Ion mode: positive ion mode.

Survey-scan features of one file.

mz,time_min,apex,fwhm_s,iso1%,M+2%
102.017,4.20,1.8e1,7,-,-
577.089,4.20,1.2e1,5,-,-
186.954,4.21,2.1e1,12,-,-
758.157,4.22,3.7e1,4,-,-
158.001,4.22,3.0e1,5,-,-
177.050,4.22,2.3e1,5,-,-
593.111,4.23,3.8e1,3,-,-
141.959,4.24,2.9e1,5,-,-
463.095,4.25,2.6e1,2,-,-
111.984,4.25,2.0e1,3,-,-
341.116,4.26,2.7e1,5,-,-
1838.221,4.27,3.4e1,3,-,-
325.030,4.27,2.2e1,6,-,-
597.526,4.28,7.5e1,4,-,-
619.082,4.28,4.9e1,4,-,-
647.047,4.28,1.8e1,3,-,-
1244.141,4.29,7.9e1,3,-,-
595.697,4.29,6.4e1,2,-,-
650.031,4.29,6.4e1,3,-,-
1190.230,4.29,3.0e1,3,-,-
653.032,4.29,1.8e1,3,-,-
636.198,4.30,6.3e1,2,-,-
1836.200,4.30,4.6e1,3,-,-
536.196,4.30,4.2e1,4,-,-
1060.409,4.30,3.4e1,3,-,-
553.270,4.30,3.4e1,3,-,-
918.291,4.30,1.6e1,3,-,-
577.115,4.33,3.4e1,7,-,-
593.112,4.35,4.2e1,4,-,-
157.999,4.35,2.5e1,4,-,-
799.388,4.35,1.2e1,4,-,-
579.132,4.35,4.5e1,4,-,-
815.156,4.35,4.4e1,3,-,-
594.230,4.35,1.3e1,3,-,-
612.133,4.36,2.6e1,5,-,-
130.013,4.36,1.4e1,17,-,-
102.020,4.37,1.3e1,3,-,-
597.133,4.38,6.9e1,3,-,-
536.191,4.39,3.8e1,3,-,-
771.147,4.40,7.2e1,2,-,-
791.118,4.41,5.0e1,5,-,-
1574.264,4.41,4.5e1,2,-,-
1271.200,4.41,3.6e1,3,-,-
649.076,4.41,2.7e1,4,-,-
374.221,4.41,1.2e1,3,-,-
1465.158,4.42,4.9e1,4,44,-
1273.199,4.42,3.7e1,3,-,-
840.050,4.42,3.3e1,3,-,-
792.057,4.42,2.3e1,4,-,-
1928.252,4.42,2.0e1,2,-,-
340.037,4.42,2.0e1,4,-,-
631.897,4.42,1.2e1,4,-,-
801.115,4.43,4.3e1,5,-,-
559.015,4.43,2.8e1,3,-,-
835.125,4.43,1.3e1,3,-,-
653.071,4.43,1.3e1,3,-,-
219.098,4.44,6.1e1,4,-,-
155.030,4.45,1.9e1,5,-,-
186.952,4.45,1.7e1,3,-,-
112.017,4.47,1.3e1,3,-,-
736.683,4.48,5.3e1,4,121,-
536.179,4.48,4.4e1,5,-,-
141.961,4.48,3.8e1,25,-,-
249.105,4.49,2.6e1,3,-,-
102.017,4.51,1.4e1,8,-,-
655.097,4.52,2.3e1,4,-,-
403.141,4.52,1.7e1,4,-,-
332.201,4.52,6.6e1,3,-,-
715.080,4.52,6.2e1,4,-,-
777.028,4.52,2.5e1,3,-,-
169.977,4.54,1.3e1,4,-,-
496.181,4.57,6.0e1,3,-,-
113.967,4.57,5.9e1,19,-,-
480.202,4.57,3.3e1,4,-,-
610.127,4.57,3.2e1,5,-,-
111.023,4.58,3.3e1,29,-,-
789.138,4.58,3.2e1,5,-,-
632.277,4.58,1.7e1,4,-,-
788.154,4.59,7.0e1,4,-,-
302.195,4.59,4.7e1,3,-,-
565.111,4.59,2.5e1,3,-,-
130.969,4.60,5.0e1,15,-,-
115.967,4.60,1.3e1,9,-,-
370.223,4.62,6.8e1,3,-,-
363.122,4.62,4.9e1,3,-,-
163.129,4.62,3.9e1,4,-,-
233.076,4.63,4.3e1,4,-,-
356.211,4.63,3.8e1,4,-,-
235.170,4.63,1.5e1,3,-,-
639.102,4.63,7.8e1,3,-,-
611.111,4.63,3.8e1,4,-,-
539.203,4.64,4.2e1,3,-,-
559.132,4.64,3.9e1,3,-,-
756.277,4.64,1.4e1,5,-,-
358.123,4.65,7.8e1,2,-,-
110.024,4.66,1.4e1,22,-,-
423.087,4.67,1.5e1,3,-,-
186.951,4.68,2.1e1,5,-,-
165.052,4.68,7.5e1,3,-,-
540.205,4.68,5.0e1,3,-,-
